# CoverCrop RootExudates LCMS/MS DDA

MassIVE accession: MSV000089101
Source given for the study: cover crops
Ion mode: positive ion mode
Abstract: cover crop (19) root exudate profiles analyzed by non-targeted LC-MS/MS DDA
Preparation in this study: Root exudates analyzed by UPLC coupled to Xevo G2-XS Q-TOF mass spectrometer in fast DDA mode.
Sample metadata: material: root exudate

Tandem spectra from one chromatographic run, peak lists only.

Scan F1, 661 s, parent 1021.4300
picco 509.9058: 7
picco 660.3058: 7
picco 695.3853: 7
picco 708.3469: 7
picco 748.9135: 8
picco 773.3848: 9
picco 849.1919: 14
picco 850.4346: 7
picco 854.4835: 10
picco 859.3644: 14
picco 929.2685: 7
picco 932.7204: 13
picco 939.3834: 8
picco 955.8491: 7
picco 991.4283: 8
picco 993.1667: 23
picco 1004.0991: 9
picco 1021.4166: 100

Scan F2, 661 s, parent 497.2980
picco 121.0383: 30
picco 177.1113: 20
picco 219.0948: 45
picco 219.1083: 21
picco 227.1147: 20
picco 227.1883: 26
picco 256.2609: 52
picco 274.9780: 30
picco 301.1791: 37
picco 303.2806: 28
picco 343.1985: 21
picco 353.2763: 30
picco 416.2191: 100
picco 440.1669: 25
picco 457.1937: 25
picco 457.2260: 84
picco 457.3335: 42
picco 463.0049: 20

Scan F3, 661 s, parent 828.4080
picco 156.0768: 5
picco 268.0956: 5
picco 385.1824: 16
picco 386.1743: 5
picco 444.2090: 17
picco 466.2211: 62
picco 488.2012: 66
picco 488.2208: 31
picco 489.1915: 8
picco 489.2108: 10
picco 546.3175: 7
picco 587.1321: 11
picco 593.4861: 6
picco 689.4113: 5
picco 733.4634: 7
picco 784.4498: 5
picco 817.6882: 6
picco 828.4023: 100

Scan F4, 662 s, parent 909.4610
picco 422.2259: 5
picco 466.2228: 100
picco 467.2270: 12
picco 613.1868: 5
picco 628.3428: 4
picco 909.4661: 33

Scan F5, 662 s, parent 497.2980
picco 133.0847: 17
picco 133.0984: 13
picco 175.1314: 19
picco 199.0830: 15
picco 210.1497: 13
picco 211.0797: 13
picco 219.1039: 39
picco 256.2690: 75
picco 259.9610: 15
picco 269.2477: 67
picco 274.9644: 16
picco 289.9871: 17
picco 299.1666: 16
picco 305.0889: 13
picco 416.2105: 32
picco 457.2004: 19
picco 457.2244: 100
picco 474.7737: 18

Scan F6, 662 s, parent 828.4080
picco 159.1385: 5
picco 160.1424: 6
picco 385.1759: 9
picco 385.1937: 11
picco 444.2118: 22
picco 445.2231: 10
picco 466.2247: 51
picco 467.2327: 9
picco 488.2075: 100
picco 489.2071: 7
picco 571.6680: 5
picco 587.1300: 26
picco 587.1494: 9
picco 633.2371: 5
picco 689.4158: 9
picco 707.8320: 5
picco 716.5153: 5
picco 782.3311: 8

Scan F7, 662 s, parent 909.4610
picco 466.2206: 100
picco 467.2203: 10
picco 467.2391: 4
picco 909.4593: 13

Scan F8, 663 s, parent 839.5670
picco 115.1134: 1
picco 142.1249: 1
picco 351.1719: 1
picco 497.6819: 1
picco 508.3866: 1
picco 518.1028: 1
picco 545.3043: 1
picco 596.5866: 1
picco 605.4627: 1
picco 609.1320: 1
picco 670.3466: 1
picco 702.1121: 1
picco 740.9633: 1
picco 759.3275: 1
picco 799.3268: 1
picco 818.4302: 1
picco 828.7852: 1
picco 839.5696: 100

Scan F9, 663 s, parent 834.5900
picco 89.0628: 40
picco 133.0859: 100
picco 177.1177: 28
picco 227.1356: 38
picco 283.0471: 29
picco 315.2810: 31
picco 327.1753: 41
picco 418.8928: 31
picco 456.1654: 35
picco 590.3580: 35
picco 654.8829: 27
picco 674.1902: 25
picco 735.3314: 31
picco 761.9243: 40
picco 776.1859: 48
picco 817.6011: 78
picco 818.5961: 29
picco 832.0286: 36

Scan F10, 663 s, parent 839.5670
picco 101.1214: 1
picco 387.1970: 1
picco 529.5567: 1
picco 565.3129: 1
picco 588.0164: 1
picco 600.3227: 1
picco 641.3401: 1
picco 695.5686: 1
picco 759.4204: 1
picco 798.9880: 1
picco 821.2894: 1
picco 839.5718: 100

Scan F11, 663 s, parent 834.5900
picco 133.0813: 59
picco 133.0893: 55
picco 177.1098: 50
picco 220.1214: 22
picco 265.1667: 39
picco 295.1682: 20
picco 309.1897: 21
picco 427.2560: 35
picco 610.3337: 25
picco 625.2883: 19
picco 672.3043: 19
picco 689.3145: 23
picco 706.4831: 25
picco 815.5145: 31
picco 817.5327: 29
picco 817.5991: 71
picco 830.1023: 51
picco 834.5921: 100

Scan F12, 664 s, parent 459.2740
picco 98.0990: 19
picco 187.9513: 19
picco 238.1936: 22
picco 244.2254: 20
picco 251.9782: 18
picco 283.1668: 20
picco 291.1408: 17
picco 300.0850: 19
picco 315.2692: 18
picco 321.2002: 18
picco 336.1335: 17
picco 336.1753: 16
picco 347.2619: 18
picco 361.1949: 19
picco 420.2638: 18
picco 429.3115: 18
picco 451.7746: 20
picco 459.2688: 100

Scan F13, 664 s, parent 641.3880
picco 89.0578: 17
picco 89.0639: 21
picco 105.0697: 12
picco 133.0756: 15
picco 133.0872: 24
picco 137.0898: 10
picco 184.0784: 17
picco 219.1066: 10
picco 295.1925: 10
picco 301.9388: 10
picco 315.2982: 10
picco 363.1492: 10
picco 484.2534: 12
picco 583.0476: 16
picco 597.4643: 20
picco 600.8864: 10
picco 613.3734: 16
picco 641.3800: 100

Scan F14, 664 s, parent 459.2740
picco 109.1046: 22
picco 136.0526: 20
picco 175.0344: 32
picco 187.1138: 22
picco 211.1290: 20
picco 237.1805: 44
picco 291.8469: 23
picco 296.3220: 22
picco 303.1189: 28
picco 315.1679: 30
picco 332.2295: 20
picco 360.2949: 23
picco 377.3975: 61
picco 378.3761: 20
picco 414.2887: 20
picco 441.2947: 35
picco 441.4325: 24
picco 459.2752: 100

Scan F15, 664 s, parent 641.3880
picco 62.9858: 30
picco 89.0635: 30
picco 133.0891: 26
picco 134.0986: 24
picco 150.0602: 23
picco 161.1196: 26
picco 177.1145: 100
picco 223.1190: 25
picco 227.2367: 36
picco 271.2657: 34
picco 332.2134: 25
picco 362.1924: 34
picco 363.1328: 29
picco 363.1563: 35
picco 548.2264: 39
picco 567.3688: 26
picco 624.4142: 29
picco 627.0546: 25

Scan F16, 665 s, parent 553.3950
picco 113.1385: 27
picco 117.0892: 32
picco 123.0487: 23
picco 133.0776: 38
picco 133.0872: 49
picco 134.0972: 23
picco 141.1508: 23
picco 171.1133: 24
picco 261.0371: 34
picco 265.1275: 21
picco 311.3006: 23
picco 455.3209: 27
picco 463.3493: 29
picco 479.4939: 18
picco 480.3003: 58
picco 480.3392: 31
picco 537.1305: 17
picco 553.3893: 100

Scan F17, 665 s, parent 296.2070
picco 77.0397: 9
picco 81.0655: 10
picco 105.0452: 9
picco 106.0759: 12
picco 134.1039: 11
picco 136.0570: 10
picco 161.1361: 13
picco 173.1309: 12
picco 185.1301: 22
picco 206.0525: 22
picco 210.0723: 12
picco 225.1507: 19
picco 237.1501: 10
picco 239.1711: 19
picco 255.2529: 33
picco 256.2216: 11
picco 256.2681: 100
picco 281.2174: 14

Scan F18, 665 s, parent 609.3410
picco 100.1146: 36
picco 124.0783: 24
picco 133.0721: 25
picco 165.1138: 44
picco 166.0859: 24
picco 253.7656: 36
picco 277.2240: 24
picco 305.2450: 46
picco 337.2778: 32
picco 368.9714: 35
picco 435.2787: 100
picco 463.2938: 46
picco 463.3258: 25
picco 464.3095: 38
picco 477.3183: 38
picco 534.1500: 31
picco 592.3935: 26
picco 598.8070: 32

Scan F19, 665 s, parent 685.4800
picco 89.0616: 25
picco 133.0895: 43
picco 181.1952: 12
picco 271.2732: 18
picco 314.1960: 14
picco 372.9672: 13
picco 407.2533: 13
picco 444.1403: 12
picco 512.3098: 17
picco 548.3375: 15
picco 554.0311: 13
picco 583.4304: 12
picco 595.0074: 15
picco 603.4092: 15
picco 605.4073: 32
picco 605.4244: 100
picco 606.4333: 83
picco 685.4880: 31

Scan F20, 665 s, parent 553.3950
picco 81.0792: 55
picco 89.0599: 100
picco 133.0874: 50
picco 134.0876: 67
picco 209.1055: 35
picco 274.2357: 50
picco 281.1232: 33
picco 434.2412: 48
picco 436.3246: 52
picco 439.1619: 41
picco 471.2556: 49
picco 490.2286: 43
picco 512.3464: 45
picco 512.3748: 35
picco 513.3278: 63
picco 517.4849: 41
picco 537.2863: 66
picco 553.4002: 59

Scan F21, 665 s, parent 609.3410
picco 89.0580: 66
picco 198.0844: 60
picco 230.1491: 78
picco 263.2006: 86
picco 281.1902: 72
picco 313.1302: 62
picco 339.9241: 67
picco 355.2325: 66
picco 385.1993: 100
picco 435.2843: 71
picco 463.2951: 76
picco 501.7264: 57
picco 515.8123: 60
picco 539.9366: 57
picco 566.4138: 74
picco 574.6674: 59
picco 577.3598: 64
picco 606.3854: 100

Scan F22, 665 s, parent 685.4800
picco 133.0859: 19
picco 133.0930: 32
picco 140.1104: 17
picco 161.1141: 17
picco 177.1075: 34
picco 207.0650: 23
picco 229.0555: 26
picco 259.1443: 16
picco 295.9251: 18
picco 341.3176: 16
picco 407.3275: 31
picco 518.5906: 16
picco 558.1337: 28
picco 605.4247: 100
picco 606.4062: 16
picco 606.4274: 31
picco 645.2397: 22
picco 677.8821: 22

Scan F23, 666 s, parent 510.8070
picco 83.0915: 46
picco 159.0842: 33
picco 221.1446: 33
picco 227.1669: 40
picco 230.2487: 31
picco 253.0954: 36
picco 256.2645: 44
picco 265.1075: 72
picco 265.1183: 41
picco 271.2110: 58
picco 304.0412: 100
picco 345.2871: 36
picco 357.2483: 35
picco 385.1653: 34
picco 469.3123: 31
picco 470.2621: 34
picco 471.3292: 52
picco 497.2772: 75

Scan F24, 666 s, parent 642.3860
picco 117.0963: 22
picco 133.0833: 14
picco 233.1766: 13
picco 363.2079: 12
picco 390.2744: 13
picco 436.1418: 47
picco 438.2904: 13
picco 459.8427: 26
picco 513.4035: 13
picco 542.5823: 17
picco 558.1264: 26
picco 589.4514: 12
picco 603.3495: 16
picco 611.0194: 18
picco 612.9197: 12
picco 613.9205: 12
picco 614.8994: 19
picco 642.3832: 100

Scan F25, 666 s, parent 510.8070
picco 87.0412: 35
picco 142.1664: 100
picco 180.1474: 33
picco 189.0701: 38
picco 195.1265: 51
picco 208.1677: 95
picco 243.2052: 37
picco 302.1087: 41
picco 312.2943: 51
picco 322.1724: 46
picco 322.2754: 41
picco 348.1489: 29
picco 381.2061: 28
picco 388.2161: 33
picco 401.1060: 30
picco 429.2181: 59
picco 436.1601: 33
picco 470.2885: 57

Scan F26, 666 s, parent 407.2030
picco 105.0675: 16
picco 117.0735: 20
picco 169.0402: 13
picco 180.1738: 10
picco 183.0979: 12
picco 252.2272: 10
picco 279.2172: 18
picco 308.2555: 11
picco 308.2658: 12
picco 320.2100: 22
picco 320.2293: 100
picco 321.1658: 14
picco 321.2249: 34
picco 362.3060: 10
picco 366.2299: 21
picco 366.2439: 20
picco 367.2146: 10
picco 390.3438: 12

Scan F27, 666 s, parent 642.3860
picco 89.0637: 92
picco 117.0891: 68
picco 133.0819: 62
picco 133.0955: 52
picco 155.1873: 57
picco 206.2212: 51
picco 207.1797: 62
picco 207.7857: 54
picco 240.1335: 73
picco 289.1995: 81
picco 406.3482: 60
picco 532.3334: 62
picco 561.0565: 49
picco 587.9147: 54
picco 602.5007: 52
picco 606.5760: 46
picco 625.4689: 100
picco 627.7194: 46

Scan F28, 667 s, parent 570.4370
picco 117.0986: 11
picco 131.0737: 13
picco 133.0876: 100
picco 177.1167: 85
picco 183.1416: 16
picco 183.2217: 34
picco 221.1358: 22
picco 297.1915: 17
picco 327.2338: 25
picco 371.2266: 16
picco 443.3199: 13
picco 446.7770: 25
picco 489.4055: 19
picco 497.3021: 15
picco 525.4338: 13
picco 552.3425: 16
picco 553.3990: 16
picco 570.4381: 19

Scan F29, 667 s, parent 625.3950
picco 101.0799: 66
picco 135.0835: 100
picco 177.1108: 57
picco 190.1185: 55
picco 202.0437: 39
picco 222.1593: 48
picco 348.2003: 52
picco 389.1721: 84
picco 482.1931: 71
picco 514.4013: 51
picco 529.4154: 42
picco 542.3187: 42
picco 586.2035: 65
picco 586.2919: 74
picco 607.8846: 56
picco 608.3463: 42
picco 609.4161: 65
picco 609.5385: 70

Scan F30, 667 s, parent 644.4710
picco 89.0397: 16
picco 89.0677: 37
picco 116.0754: 14
picco 133.0860: 100
picco 173.1283: 23
picco 177.1150: 57
picco 266.1730: 12
picco 325.1115: 16
picco 385.1832: 12
picco 459.2899: 28
picco 488.2002: 12
picco 511.1094: 13
picco 588.2634: 13
picco 590.7123: 15
picco 601.4244: 16
picco 627.4607: 17
picco 628.3806: 15
picco 628.4790: 17
